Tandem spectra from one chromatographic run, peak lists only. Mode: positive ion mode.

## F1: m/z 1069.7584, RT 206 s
peak	Ion m/z	I
1	84.081	28
2	126.102	25
3	127.086	13
4	130.086	13
5	144.112	17
6	172.108	24
7	189.134	62
8	215.113	138
9	216.116	14
10	243.144	16
11	261.156	35
12	487.363	112
13	488.364	31
14	517.373	66
15	518.383	25
16	535.385	1000
17	536.388	267
18	537.393	34

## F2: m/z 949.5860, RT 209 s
peak	Ion m/z	I
1	84.081	37
2	107.048	12
3	109.101	20
4	126.102	32
5	127.086	18
6	130.085	26
7	144.113	29
8	172.109	23
9	189.134	112
10	190.134	12
11	215.114	203
12	216.114	14
13	243.144	22
14	261.154	49
15	487.364	162
16	488.364	35
17	517.376	86
18	518.378	30
19	535.385	1000
20	536.389	263
21	537.391	31

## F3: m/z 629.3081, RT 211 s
peak	Ion m/z	I
1	201.052	35
2	213.087	29
3	223.073	39
4	241.086	179
5	242.090	20
6	255.099	83
7	256.105	22
8	259.095	264
9	260.101	14
10	273.112	278
11	274.112	29
12	315.158	1000
13	316.160	148
14	317.163	11

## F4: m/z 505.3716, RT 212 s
peak	Ion m/z	I
1	82.065	29
2	83.046	27
3	90.048	24
4	100.075	691
5	101.060	54
6	109.074	51
7	125.074	31
8	126.104	25
9	128.072	34
10	130.084	38
11	141.112	125
12	142.097	353
13	144.115	35
14	159.123	81
15	160.108	227
16	185.103	265
17	189.087	29
18	189.130	69
19	213.133	75
20	215.113	125
21	216.117	57
22	231.148	45
23	255.195	26
24	332.732	30
25	474.322	26
26	487.363	115
27	488.365	55
28	505.375	1000

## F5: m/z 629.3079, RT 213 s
peak	Ion m/z	I
1	144.107	29
2	173.112	23
3	192.998	19
4	199.155	19
5	219.104	19
6	223.073	45
7	224.083	22
8	226.045	27
9	236.141	20
10	238.215	20
11	241.086	126
12	255.100	102
13	259.096	153
14	260.101	39
15	261.161	20
16	268.179	21
17	273.107	235
18	274.112	35
19	275.130	28
20	315.095	27
21	315.159	1000
22	316.159	111
23	326.072	23
24	361.747	19
25	369.199	20
26	432.703	30
27	512.033	24
28	590.896	20

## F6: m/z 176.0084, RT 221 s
peak	Ion m/z	I
1	76.999	215
2	77.989	84
3	78.914	106
4	95.010	1000
5	95.094	143
6	95.996	372
7	104.009	297
8	106.010	76
9	107.076	73
10	116.005	207
11	125.010	317

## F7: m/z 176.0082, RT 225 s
peak	Ion m/z	I
1	86.004	387
2	86.988	131
3	95.010	1000
4	95.119	106
5	95.998	231
6	97.004	163
7	104.012	650
8	105.010	70
9	116.005	431
10	118.951	190
11	118.990	132
12	125.012	324

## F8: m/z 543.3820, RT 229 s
peak	Ion m/z	I
1	79.054	83
2	84.080	255
3	107.051	76
4	107.083	65
5	109.100	138
6	119.084	99
7	126.100	123
8	127.086	53
9	130.087	168
10	144.110	300
11	145.103	74
12	147.115	91
13	172.110	93
14	173.130	75
15	189.135	247
16	215.114	403
17	216.118	92
18	243.143	123
19	255.207	55
20	261.154	82
21	487.368	143
22	519.370	52
23	519.881	80
24	533.374	100
25	534.382	176
26	534.873	62
27	535.384	190
28	543.380	1000

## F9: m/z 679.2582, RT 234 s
peak	Ion m/z	I
1	154.940	166
2	172.956	224
3	190.943	70
4	190.964	180
5	192.957	36
6	210.968	37
7	228.979	377
8	246.987	222
9	263.234	44
10	285.004	42
11	303.022	42
12	331.217	60
13	393.167	54
14	394.178	37
15	411.188	59
16	431.179	43
17	449.194	303
18	450.197	55
19	450.943	33
20	467.209	340
21	468.213	47
22	485.232	33
23	509.190	36
24	523.233	1000
25	524.237	205
26	527.211	104
27	541.242	171
28	542.251	42

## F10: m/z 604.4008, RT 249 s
peak	Ion m/z	I
1	87.045	83
2	103.038	1000
3	105.070	164
4	118.041	91
5	119.088	92
6	121.064	207
7	131.078	113
8	133.082	93
9	135.076	167
10	146.108	209
11	149.094	207
12	163.105	266
13	165.089	243
14	190.947	107
15	191.096	128
16	235.115	194
17	247.209	369
18	265.149	86
19	291.232	564
20	335.250	126
21	350.198	104
22	383.349	95
23	461.234	165
24	467.194	102
25	491.156	96
26	549.399	124
27	587.381	276
28	604.396	508

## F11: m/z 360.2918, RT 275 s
peak	Ion m/z	I
1	79.020	1000
2	80.025	154
3	81.073	84
4	97.065	83
5	97.087	51
6	107.087	80
7	109.101	52
8	121.102	192
9	125.137	79
10	135.118	141
11	139.106	41
12	149.134	67
13	170.152	58
14	226.198	76
15	247.243	220
16	265.215	102
17	265.254	62
18	282.282	523
19	283.282	132

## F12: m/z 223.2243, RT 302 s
peak	Ion m/z	I
1	79.053	54
2	91.054	189
3	92.056	201
4	93.054	115
5	96.085	130
6	105.041	123
7	105.069	103
8	107.085	80
9	123.115	116
10	124.944	104
11	142.946	82
12	149.133	1000
13	150.135	509

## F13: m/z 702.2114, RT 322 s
peak	Ion m/z	I
1	91.057	428
2	149.044	179
3	164.093	146
4	167.056	250
5	223.064	716
6	224.064	94
7	225.043	757
8	226.042	172
9	266.997	114
10	268.981	81
11	281.050	139
12	283.031	163
13	285.011	479
14	286.015	70
15	297.084	234
16	299.063	910
17	300.063	230
18	301.058	76
19	303.024	102
20	341.021	91
21	355.069	1000
22	356.072	201
23	359.030	566
24	371.101	669
25	372.104	159
26	429.088	413
27	430.091	158
28	445.121	295

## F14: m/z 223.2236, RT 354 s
peak	Ion m/z	I
1	79.053	204
2	82.070	55
3	92.058	160
4	93.072	351
5	94.072	84
6	95.078	152
7	105.070	84
8	107.084	57
9	108.090	223
10	109.065	77
11	110.058	99
12	114.949	73
13	119.062	184
14	121.098	97
15	122.103	484
16	136.121	72
17	137.127	46
18	145.035	39
19	145.992	149
20	149.131	513
21	150.140	1000
22	151.137	79
23	172.959	58
24	200.971	60
25	206.201	295
26	223.226	142

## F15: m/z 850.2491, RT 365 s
peak	Ion m/z	I
1	91.057	328
2	149.047	121
3	167.055	271
4	223.064	335
5	225.042	573
6	226.044	110
7	239.093	111
8	281.049	177
9	283.031	108
10	285.011	499
11	286.011	115
12	299.062	1000
13	300.066	252
14	301.061	140
15	303.019	112
16	355.068	949
17	356.067	242
18	357.068	120
19	359.029	421
20	361.028	107
21	371.102	634
22	372.100	160
23	373.087	175
24	429.086	317
25	430.092	138
26	445.121	279
27	446.113	104
28	503.112	124

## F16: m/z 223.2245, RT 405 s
peak	Ion m/z	I
1	81.074	84
2	91.031	74
3	91.054	79
4	92.062	77
5	93.071	58
6	95.086	70
7	105.046	214
8	107.083	103
9	108.090	380
10	109.100	122
11	120.052	83
12	121.089	91
13	122.109	67
14	123.122	84
15	134.106	66
16	135.110	48
17	149.135	390
18	150.137	1000
19	206.201	189

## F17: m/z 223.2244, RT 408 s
peak	Ion m/z	I
1	79.054	114
2	80.057	156
3	81.071	106
4	92.058	161
5	93.067	114
6	94.074	126
7	95.047	96
8	95.066	64
9	97.099	109
10	105.064	116
11	107.084	470
12	108.089	331
13	117.077	125
14	122.103	180
15	134.100	90
16	136.120	201
17	148.994	73
18	149.134	464
19	149.173	63
20	150.138	1000
21	151.136	83
22	155.967	97
23	163.149	91
24	206.205	235
25	223.222	125

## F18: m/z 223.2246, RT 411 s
peak	Ion m/z	I
1	79.056	61
2	81.069	143
3	91.058	79
4	92.061	129
5	93.073	259
6	93.107	55
7	94.074	125
8	106.050	221
9	106.074	86
10	107.086	346
11	108.090	206
12	108.903	93
13	110.108	84
14	119.088	63
15	120.088	112
16	121.102	250
17	122.090	53
18	124.120	89
19	132.919	77
20	132.962	68
21	133.103	97
22	149.134	316
23	150.138	1000
24	154.952	52
25	164.154	73
26	206.204	157

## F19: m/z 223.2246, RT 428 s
peak	Ion m/z	I
1	91.053	95
2	92.056	93
3	93.070	669
4	94.068	59
5	95.050	48
6	95.084	79
7	96.084	76
8	106.049	241
9	107.086	48
10	108.059	74
11	108.088	468
12	109.097	145
13	110.066	82
14	119.083	67
15	120.063	69
16	120.086	160
17	121.103	84
18	134.090	101
19	135.117	78
20	147.111	59
21	149.129	73
22	150.135	1000
23	151.142	126
24	164.142	89
25	206.197	250

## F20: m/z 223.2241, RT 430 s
peak	Ion m/z	I
1	79.046	120
2	81.069	399
3	91.056	320
4	93.071	343
5	94.073	582
6	95.088	115
7	105.045	193
8	107.086	452
9	108.089	249
10	110.104	213
11	119.062	100
12	119.093	124
13	120.092	89
14	121.095	76
15	136.119	196
16	149.132	175
17	150.135	1000
18	151.133	89
19	163.152	106
20	164.153	67
21	206.200	563

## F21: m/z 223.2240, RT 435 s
peak	Ion m/z	I
1	80.056	67
2	81.071	64
3	84.091	101
4	91.052	187
5	92.059	99
6	93.067	279
7	94.073	273
8	95.051	331
9	96.086	89
10	107.068	66
11	107.087	468
12	108.087	158
13	110.108	99
14	119.061	48
15	121.103	175
16	149.135	547
17	150.136	1000
18	223.224	163

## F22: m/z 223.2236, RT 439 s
peak	Ion m/z	I
1	83.010	117
2	91.056	98
3	92.057	241
4	93.070	209
5	94.076	166
6	95.080	103
7	96.087	59
8	98.095	59
9	104.057	45
10	105.047	140
11	105.068	116
12	106.072	112
13	107.083	124
14	108.079	61
15	110.103	131
16	120.064	113
17	122.104	218
18	123.115	121
19	124.121	80
20	134.104	76
21	135.114	135
22	149.131	287
23	150.135	1000
24	206.169	118
25	206.194	159

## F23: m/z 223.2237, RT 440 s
peak	Ion m/z	I
1	79.049	160
2	80.046	78
3	81.070	47
4	91.049	110
5	92.057	75
6	93.069	299
7	94.073	81
8	106.055	81
9	107.084	325
10	108.088	158
11	109.097	90
12	121.102	79
13	124.120	112
14	135.111	59
15	136.121	76
16	149.133	252
17	150.135	1000
18	154.949	96
19	164.148	68
20	206.200	67

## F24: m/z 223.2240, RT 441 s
peak	Ion m/z	I
1	79.055	122
2	80.059	135
3	81.067	233
4	91.052	99
5	92.055	132
6	93.069	66
7	94.071	106
8	95.051	74
9	95.092	118
10	96.094	81
11	97.100	46
12	105.069	231
13	107.084	168
14	108.087	106
15	110.103	92
16	121.103	111
17	122.105	57
18	123.116	117
19	134.082	35
20	135.110	108
21	149.132	244
22	150.135	1000
23	206.201	109

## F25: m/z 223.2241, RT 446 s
peak	Ion m/z	I
1	77.036	74
2	79.055	91
3	80.056	104
4	81.064	193
5	92.061	152
6	93.067	73
7	94.071	170
8	95.084	119
9	105.043	255
10	106.048	70
11	106.074	166
12	107.085	142
13	109.102	216
14	119.060	80
15	120.063	62
16	121.103	101
17	122.105	157
18	135.119	43
19	136.119	214
20	149.088	70
21	149.133	224
22	150.137	1000
23	163.146	62
24	168.941	97
25	206.198	300

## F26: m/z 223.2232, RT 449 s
peak	Ion m/z	I
1	79.055	83
2	91.053	173
3	92.059	128
4	93.069	309
5	105.029	112
6	105.075	99
7	106.070	55
8	107.086	73
9	108.091	231
10	109.098	100
11	120.056	86
12	121.102	74
13	122.105	55
14	123.117	94
15	133.076	88
16	136.089	97
17	149.134	278
18	150.135	1000
19	151.143	130
20	164.142	108
21	205.193	154
22	206.199	340
23	223.222	212

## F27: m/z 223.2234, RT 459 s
peak	Ion m/z	I
1	79.053	60
2	81.062	135
3	82.071	100
4	91.053	206
5	92.059	97
6	93.070	242
7	94.071	52
8	95.082	137
9	96.088	95
10	105.068	72
11	106.014	47
12	106.055	97
13	106.072	90
14	107.082	85
15	108.093	243
16	110.104	135
17	117.068	61
18	119.061	96
19	120.061	101
20	121.096	74
21	122.105	221
22	149.131	792
23	150.134	1000
24	155.968	65
25	206.195	204
26	223.222	128

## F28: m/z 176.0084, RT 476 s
peak	Ion m/z	I
1	76.998	59
2	77.057	11
3	77.986	32
4	79.020	12
5	85.941	11
6	86.004	333
7	86.075	17
8	86.996	87
9	87.928	13
10	87.984	12
11	88.002	13
12	95.008	1000
13	95.092	26
14	96.002	81
15	97.006	23
16	97.997	15
17	104.014	477
18	105.013	21
19	106.999	20
20	109.990	18
21	116.005	323
22	116.087	15
23	116.994	41
24	118.993	33
25	125.009	137
26	134.011	11
27	146.006	144
28	156.981	13

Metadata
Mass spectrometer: Maxis II HD Bruker q-TOF
Preparation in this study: Pooled pure compounds per plate column, analysed by LC-ESI-MS/MS on a Maxis II HD Bruker q-TOF in positive mode with one LC method.
Material: 6,8-dihydroxy-3-methylisochromen-1-one
Run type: standard
Data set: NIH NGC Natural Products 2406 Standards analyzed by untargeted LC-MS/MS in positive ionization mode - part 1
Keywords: Natural Products, NIH, Standards, Spectral libraries, Pure compounds
Repository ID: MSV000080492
